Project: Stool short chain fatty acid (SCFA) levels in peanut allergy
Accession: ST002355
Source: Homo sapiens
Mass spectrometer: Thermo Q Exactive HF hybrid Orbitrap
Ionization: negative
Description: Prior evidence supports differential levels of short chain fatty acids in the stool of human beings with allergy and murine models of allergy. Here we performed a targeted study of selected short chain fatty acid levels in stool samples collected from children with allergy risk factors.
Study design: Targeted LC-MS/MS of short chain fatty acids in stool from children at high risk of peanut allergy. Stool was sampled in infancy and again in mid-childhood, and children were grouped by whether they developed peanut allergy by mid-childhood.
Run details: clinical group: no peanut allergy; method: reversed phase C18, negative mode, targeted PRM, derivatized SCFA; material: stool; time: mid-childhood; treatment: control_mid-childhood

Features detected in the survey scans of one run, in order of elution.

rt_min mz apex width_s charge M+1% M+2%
8.91 205.0839 1.1e4 2 - - -
8.91 274.1060 1.0e4 2 - - -
8.92 203.0762 1.1e4 16 - - -
8.92 188.0651 1.0e4 3 - - -
8.93 265.0845 1.2e4 7 - - -
8.93 244.0950 1.1e4 7 - - -
8.94 231.0059 2.0e4 21 - - -
8.95 263.8776 5.1e4 5 - - -
8.95 265.8755 3.4e4 4 - - -
8.95 154.9227 1.6e4 61 - - -
8.95 170.8325 1.0e4 13 - - -
8.95 194.0452 1.0e4 35 - - -
8.97 195.0671 1.4e4 2 - - -
8.97 284.1267 1.1e4 16 - - -
8.98 156.0406 1.2e4 12 - - -
8.98 280.0953 1.2e4 8 - - -
8.98 202.0618 1.0e4 3 - - -
8.98 287.0898 1.0e4 2 - - -
8.98 249.0894 1.4e4 6 - - -
8.98 176.0934 1.4e4 16 - - -
8.98 208.0625 1.2e4 6 - - -
8.98 225.0993 1.2e4 6 - - -
8.98 227.0936 1.1e4 5 - - -
8.98 278.1161 1.1e4 8 - - -
8.98 186.0435 1.0e4 5 - - -
8.98 262.9923 1.0e4 14 - - -
9.00 181.9733 1.5e4 9 - - -
9.02 322.1413 1.3e4 5 - - -
9.05 293.0068 2.3e4 25 - - -
9.05 437.0985 1.5e4 4 - - -
9.05 324.1727 1.2e4 4 - - -
9.05 174.9965 1.1e4 6 - - -
9.08 237.1106 2.4e4 6 - - -
9.08 197.9627 1.0e4 45 - - -
9.08 189.9225 1.0e4 11 - - -
9.10 334.1021 1.7e4 4 - - -
9.10 228.9903 3.4e4 25 - - -
9.10 302.0915 1.4e4 4 - - -
9.11 166.0249 1.6e4 4 - - -
9.11 267.1113 1.0e4 3 - - -
9.11 217.0727 4.8e4 3 - - -
9.11 239.0683 1.5e4 4 - - -
9.11 188.0226 1.5e4 3 - - -
9.11 170.0716 1.3e4 6 - - -
9.11 256.1205 1.3e4 5 - - -
9.11 294.8703 1.2e4 10 - - -
9.11 151.0697 1.2e4 8 - - -
9.11 316.1164 1.1e4 3 - - -
9.11 155.0565 1.1e4 6 - - -
9.11 250.0845 1.1e4 4 - - -
9.11 269.0795 1.1e4 2 - - -
9.11 201.0413 1.0e4 2 - - -
9.11 174.0246 1.0e4 2 - - -
9.11 275.1264 1.0e4 2 - - -
9.11 314.1374 1.0e4 5 - - -
9.14 266.1514 1.1e4 28 - - -
9.15 163.0697 1.4e4 14 - - -
9.16 171.8309 1.6e4 6 - - -
9.16 208.9605 1.1e4 16 - - -
9.17 205.9369 5.5e4 11 - - -
9.17 187.0731 1.7e4 5 - - -
9.17 238.0946 1.5e4 8 - - -
9.17 280.1053 1.4e4 4 - - -
9.17 263.0899 1.2e4 10 - - -
9.17 258.1109 1.1e4 9 - - -
9.17 276.1003 1.0e4 2 - - -
9.17 358.9949 1.0e4 18 - - -
9.18 173.0655 1.3e4 3 - - -
9.18 166.0725 1.1e4 4 - - -
9.19 205.9363 4.8e4 3 - - -
9.19 235.0736 1.6e4 3 - - -
9.19 219.0996 1.2e4 5 - - -
9.19 169.0723 1.1e4 3 - - -
9.20 181.0725 5.1e4 3 - - -
9.20 271.0951 4.7e4 3 - - -
9.20 231.0886 4.3e4 2 - - -
9.20 197.0676 3.2e4 3 - - -
9.20 227.0682 3.0e4 2 - - -
9.20 248.0788 2.9e4 11 - - -
9.20 283.0950 2.7e4 2 - - -
9.20 194.0677 2.7e4 3 - - -
9.20 181.0514 2.4e4 4 - - -
9.20 249.0993 2.4e4 4 - - -
9.20 240.1002 2.4e4 4 - - -
9.20 187.0731 2.3e4 2 - - -
9.20 253.0942 2.1e4 2 - - -
9.20 176.0934 2.0e4 7 - - -
9.20 203.0763 2.0e4 2 - - -
9.20 249.0893 1.8e4 12 - - -
9.20 315.1214 1.8e4 8 - - -
9.20 339.1324 1.8e4 8 - - -
9.20 161.0114 1.8e4 7 - - -
9.20 153.0772 1.8e4 6 - - -
9.20 192.0520 1.8e4 6 - - -
9.20 265.0845 1.7e4 13 - - -
9.20 301.1056 1.7e4 9 - - -
9.20 206.1043 1.7e4 8 - - -
9.20 224.0788 1.7e4 4 - - -
9.20 244.0951 1.6e4 12 - - -
9.20 284.0902 1.6e4 3 - - -
9.20 216.0520 1.6e4 5 - - -
9.20 299.1263 1.6e4 11 - - -
9.20 321.1219 1.6e4 9 - - -
9.20 243.0886 1.5e4 3 - - -
9.20 306.1111 1.5e4 5 - - -
9.20 287.0899 1.5e4 10 - - -
9.20 292.1054 1.4e4 9 - - -
9.20 293.1159 1.4e4 2 - - -
9.20 199.0387 1.4e4 5 - - -
9.20 275.1264 1.4e4 4 - - -
9.20 274.1060 1.4e4 2 - - -
9.20 278.0895 1.4e4 5 - - -
9.20 250.0846 1.4e4 2 - - -
9.20 188.0652 1.4e4 9 - - -
9.20 234.0630 1.4e4 3 - - -
9.20 271.1315 1.4e4 3 - - -
9.20 316.1164 1.4e4 8 - - -
9.20 335.1378 1.4e4 2 - - -
9.20 217.0919 1.3e4 8 - - -
9.20 235.0947 1.3e4 3 - - -
9.20 253.1207 1.3e4 10 - - -
9.20 252.1104 1.3e4 2 - - -
9.20 220.0725 1.3e4 5 - - -
9.20 269.0794 1.3e4 5 - - -
9.20 224.0576 1.3e4 3 - - -
9.20 295.1061 1.3e4 9 - - -
9.20 222.0630 1.3e4 8 - - -
9.20 197.0577 1.3e4 6 - - -
9.20 251.0785 1.3e4 7 - - -
9.20 328.1165 1.3e4 7 - - -
9.20 288.1216 1.3e4 6 - - -
9.20 161.0542 1.2e4 11 - - -
9.20 202.1094 1.2e4 7 - - -
9.20 245.1043 1.1e4 4 - - -
9.20 194.0929 1.1e4 3 - - -
9.20 153.0409 1.1e4 6 - - -
9.20 241.0498 1.1e4 2 - - -
9.20 183.0880 1.0e4 2 - - -
9.20 241.1206 1.0e4 8 - - -
9.21 362.9412 1.0e4 9 - - -
9.22 205.9363 4.8e4 10 - - -
9.22 174.9964 1.2e4 14 - - -
9.24 197.9226 2.6e4 61 - - -
9.24 170.8324 1.1e4 7 - - -
9.25 276.1004 1.4e4 3 - - -
9.25 250.0845 1.3e4 5 - - -
9.25 174.0246 1.1e4 8 - - -
9.25 173.9770 2.4e4 5 - - -
9.26 326.1373 1.5e4 12 - - -
9.26 233.9845 1.3e4 18 - - -
9.26 162.0494 1.2e4 2 - - -
9.26 335.1378 1.2e4 2 - - -
9.26 252.1104 1.1e4 2 - - -
9.26 271.1315 1.1e4 2 - - -
9.26 279.1108 1.1e4 4 - - -
9.26 292.1054 1.1e4 1 - - -
9.26 184.0510 1.0e4 3 - - -
9.27 173.0655 1.4e4 4 - - -
9.27 267.1105 1.3e4 4 - - -
9.27 244.1203 1.2e4 10 - - -
9.27 183.0881 1.2e4 2 - - -
9.27 243.0886 1.1e4 2 - - -
9.27 245.1043 1.1e4 2 - - -
9.28 255.1000 5.5e4 6 - - -
9.28 246.0994 4.5e4 6 - - -
9.28 238.0733 1.9e4 5 - - -
9.28 206.0567 1.6e4 17 - - -
9.28 321.1219 1.5e4 3 - - -
9.28 195.0519 1.4e4 14 - - -
9.28 188.0227 1.4e4 9 - - -
9.28 339.1325 1.4e4 3 - - -
9.28 235.0737 1.3e4 2 - - -
9.28 209.1040 1.2e4 5 - - -
9.28 151.0697 1.2e4 6 - - -
9.28 186.0435 1.2e4 4 - - -
9.28 274.1062 1.1e4 1 - - -
9.28 185.0566 1.1e4 3 - - -
9.28 442.1487 1.0e4 3 - - -
9.28 219.0521 1.0e4 3 - - -
9.28 330.1322 1.0e4 2 - - -
9.28 234.0631 1.0e4 2 - - -
9.28 156.0406 1.3e4 5 - - -
9.28 239.0683 1.3e4 4 - - -
9.29 247.0009 4.2e4 31 - - -
9.29 325.1169 1.1e4 5 - - -
9.30 415.1376 2.5e4 5 - - -
9.30 368.8899 1.2e4 59 - - -
9.30 189.9219 1.1e4 6 - - -
9.30 162.0413 1.1e4 6 - - -
9.30 248.8996 1.0e4 2 - - -
9.31 208.0625 2.2e4 9 - - -
9.31 188.0651 1.5e4 4 - - -
9.31 205.0839 1.3e4 4 - - -
9.31 186.9334 1.2e4 4 - - -
9.31 230.9087 1.0e4 2 - - -
9.31 204.0520 1.7e4 6 - - -
9.32 272.0809 2.9e4 4 - - -
9.32 274.0780 1.3e4 3 - - -
9.34 209.0675 6.1e4 1 - - -
9.34 181.0724 6.1e4 1 - - -
9.34 206.0678 5.9e4 1 - - -
9.34 246.0990 5.2e4 3 - - -
9.34 250.0943 4.3e4 2 - - -
9.34 256.0948 4.1e4 1 - - -
9.34 179.0930 4.1e4 4 - - -
9.34 182.0466 3.9e4 3 - - -
9.34 267.1001 3.7e4 1 - - -
9.34 312.1217 3.7e4 4 - - -
9.34 168.0406 3.6e4 1 - - -
9.34 251.1047 3.5e4 2 - - -
9.34 195.0671 3.4e4 2 - - -
9.34 298.1059 3.4e4 4 - - -
9.34 289.1056 3.4e4 3 - - -
9.34 221.1041 3.0e4 9 - - -
9.34 324.1216 3.0e4 3 - - -
9.34 270.0997 2.6e4 3 - - -
9.34 214.1094 2.5e4 2 - - -
9.34 269.0795 2.5e4 3 - - -
9.34 280.0953 2.5e4 7 - - -
9.34 212.0672 2.4e4 5 - - -
9.34 268.0951 2.4e4 1 - - -
9.34 203.0682 2.4e4 7 - - -
9.34 265.0845 2.3e4 2 - - -
9.34 300.1215 2.3e4 5 - - -
9.34 260.0788 2.2e4 3 - - -
9.34 181.0513 2.1e4 3 - - -
9.34 199.0387 1.9e4 7 - - -
9.34 291.1212 1.9e4 7 - - -
9.34 288.1104 1.9e4 5 - - -
9.34 216.0524 1.8e4 2 - - -
9.34 279.1001 1.8e4 7 - - -
9.34 197.9749 1.7e4 2 - - -
9.34 174.0246 1.5e4 3 - - -
9.34 174.0299 1.4e4 5 - - -
9.34 277.0094 3.6e4 4 - - -
9.34 214.8325 3.2e4 3 - - -
9.34 278.1165 2.5e4 11 - - -
9.34 260.1153 2.4e4 6 - - -
9.34 180.9574 2.0e4 4 - - -
9.34 192.0408 1.9e4 4 - - -
9.35 207.9339 3.2e4 8 - - -
9.35 204.9342 2.5e4 17 - - -
9.35 351.0087 1.9e4 5 - - -
9.35 273.0171 1.6e4 4 - - -
9.36 225.7956 5.0e4 5 - - -
9.36 352.0802 4.1e4 5 - - -
9.36 337.0572 3.9e4 5 - - -
9.36 349.0812 3.6e4 5 - - -
9.36 341.0042 3.5e4 21 - - -
9.36 380.0545 3.2e4 4 - - -
9.37 370.0254 5.0e4 7 - - -
9.37 345.0854 4.9e4 6 - - -
9.37 360.1571 3.0e4 5 - - -
9.37 292.1738 2.7e4 6 - - -
9.37 261.1555 2.5e4 4 - - -
9.37 209.0038 2.3e4 3 - - -
9.37 162.0188 2.1e4 23 - - -
9.37 184.9178 1.7e4 5 - - -
9.37 237.0993 5.7e4 6 - - -
9.37 256.0837 5.6e4 6 - - -
9.37 197.0675 5.4e4 5 - - -
9.37 192.0884 5.4e4 6 - - -
9.37 162.0300 5.4e4 4 - - -
9.37 236.0789 5.2e4 7 - - -
9.37 173.0558 5.2e4 4 - - -
9.37 254.1044 5.1e4 6 - - -
9.37 169.0610 5.0e4 7 - - -
9.37 211.0834 4.9e4 6 - - -
9.37 158.0714 4.8e4 6 - - -
9.37 202.0383 4.7e4 4 - - -
9.37 264.1102 3.9e4 8 - - -
9.37 161.0114 3.9e4 3 - - -
9.37 151.0114 3.8e4 4 - - -
9.37 160.0700 3.7e4 6 - - -
9.37 227.0935 3.7e4 6 - - -
9.37 263.1042 3.2e4 5 - - -
9.37 198.0878 3.1e4 8 - - -
9.37 186.0415 2.8e4 9 - - -
9.37 321.1218 2.7e4 7 - - -
9.37 183.0517 2.6e4 6 - - -
9.37 330.1769 2.1e4 4 - - -
9.37 294.1213 1.7e4 3 - - -
9.38 343.0591 4.2e4 4 - - -
9.38 489.3161 3.9e4 3 - - -
9.38 341.0448 3.8e4 3 - - -
9.38 372.0227 3.7e4 6 - - -
9.38 241.0104 3.6e4 4 - - -
9.38 358.1474 3.0e4 3 - - -
9.38 355.0200 2.8e4 10 - - -
9.38 354.0784 2.7e4 5 - - -
9.38 386.0888 2.6e4 5 - - -
9.38 446.9060 2.0e4 2 - - -
9.38 234.1579 1.8e4 10 - - -
9.38 156.8943 1.4e4 8 - - -
9.39 231.0885 5.7e4 5 - - -
9.39 188.0935 5.7e4 6 - - -
9.39 215.0934 5.6e4 5 - - -
9.39 176.0822 5.6e4 5 - - -
9.39 195.0882 5.4e4 4 - - -
9.39 312.1418 5.4e4 5 - - -
9.39 269.1156 5.3e4 7 - - -
9.39 201.0889 5.3e4 5 - - -
9.39 235.0836 5.2e4 6 - - -
9.39 214.0829 4.9e4 6 - - -
9.39 238.0844 4.7e4 4 - - -
9.39 294.1110 4.7e4 5 - - -
9.39 197.0827 4.6e4 5 - - -
9.39 264.1004 4.5e4 5 - - -
9.39 174.0414 4.5e4 5 - - -
9.39 176.0651 4.4e4 4 - - -
9.39 277.1053 4.4e4 5 - - -
9.39 222.0781 4.3e4 3 - - -
9.39 270.1110 4.1e4 7 - - -
9.39 266.1161 4.0e4 5 - - -
9.39 242.0684 3.9e4 5 - - -
9.39 194.0677 3.7e4 4 - - -
9.39 296.1265 3.6e4 4 - - -
9.39 202.0616 3.3e4 7 - - -
9.39 157.0608 3.3e4 5 - - -
9.39 265.0844 3.2e4 3 - - -
9.39 310.1059 3.1e4 4 - - -
9.39 250.0843 3.1e4 3 - - -
9.39 152.0819 2.9e4 5 - - -
9.39 207.0518 2.7e4 5 - - -
9.39 307.0508 2.5e4 4 - - -
9.39 219.0995 2.4e4 3 - - -
9.39 325.1169 2.4e4 3 - - -
9.39 316.1163 2.2e4 3 - - -
9.39 284.1313 2.1e4 4 - - -
9.39 251.1148 1.6e4 3 - - -
9.39 346.0464 3.6e4 5 - - -
9.39 290.1599 3.4e4 6 - - -
9.39 314.1560 2.3e4 6 - - -
9.39 293.0068 2.1e4 7 - - -
9.39 329.1221 2.1e4 5 - - -
9.40 257.1156 6.1e4 5 - - -
9.40 239.1051 5.9e4 5 - - -
9.40 212.0573 5.9e4 6 - - -
9.40 224.0939 5.6e4 3 - - -
9.40 189.0411 5.6e4 5 - - -
9.40 252.1002 5.0e4 5 - - -
9.40 186.0666 4.8e4 4 - - -
9.40 215.0682 4.7e4 3 - - -
9.40 208.0836 4.6e4 4 - - -
9.40 182.0465 4.4e4 3 - - -
9.40 238.0733 4.3e4 3 - - -
9.40 227.0682 4.3e4 9 - - -
9.40 197.0575 4.2e4 3 - - -
9.40 223.0734 4.1e4 6 - - -
9.40 233.0677 3.9e4 4 - - -
9.40 226.0840 3.8e4 6 - - -
9.40 211.0621 3.8e4 6 - - -
9.40 289.1055 3.6e4 5 - - -
9.40 188.0459 3.5e4 7 - - -
9.40 208.0624 3.4e4 5 - - -
9.40 260.0788 3.4e4 3 - - -
9.40 260.1151 3.1e4 3 - - -
9.40 247.0835 3.0e4 5 - - -
9.40 309.1218 3.0e4 3 - - -
9.40 326.9886 2.9e4 4 - - -
9.40 225.0780 2.7e4 5 - - -
9.40 287.1263 2.6e4 7 - - -
9.40 299.1262 2.5e4 9 - - -
9.40 188.0651 2.5e4 6 - - -
9.40 170.0715 2.0e4 3 - - -
9.40 236.9294 3.7e4 59 - - -
9.40 182.9210 3.5e4 10 - - -
9.40 235.9443 2.2e4 9 - - -
9.41 217.8652 2.8e4 12 - - -
9.41 209.0038 1.9e4 2 - - -
9.41 273.1105 6.3e4 5 - - -
9.41 253.0842 6.0e4 6 - - -
9.41 227.1047 5.3e4 5 - - -
9.41 210.0880 5.1e4 5 - - -
9.41 215.0571 4.6e4 5 - - -
9.41 187.0732 4.0e4 7 - - -
9.41 203.0762 3.9e4 7 - - -
9.41 168.0406 3.9e4 5 - - -
9.41 249.0891 3.7e4 3 - - -
9.41 190.0383 3.7e4 7 - - -
9.41 153.0660 3.6e4 7 - - -
9.41 279.0999 3.5e4 4 - - -
9.41 188.0822 3.3e4 4 - - -
9.41 222.0882 3.1e4 8 - - -
9.41 326.1371 3.0e4 3 - - -
9.41 189.0888 2.9e4 10 - - -
9.41 203.0681 2.9e4 4 - - -
9.41 225.0990 2.6e4 3 - - -
9.41 275.0900 2.5e4 4 - - -
9.41 214.1094 2.4e4 3 - - -
9.41 291.0074 2.3e4 23 - - -
9.41 274.1060 2.3e4 3 - - -
9.41 292.8722 2.0e4 4 - - -
9.41 330.1321 2.0e4 3 - - -
9.41 174.0246 1.8e4 5 - - -
9.42 178.0726 6.0e4 7 - - -
9.42 212.8343 3.6e4 4 - - -
9.42 172.0702 2.6e4 6 - - -
9.42 292.0955 2.1e4 6 - - -
9.42 180.9574 2.0e4 7 - - -
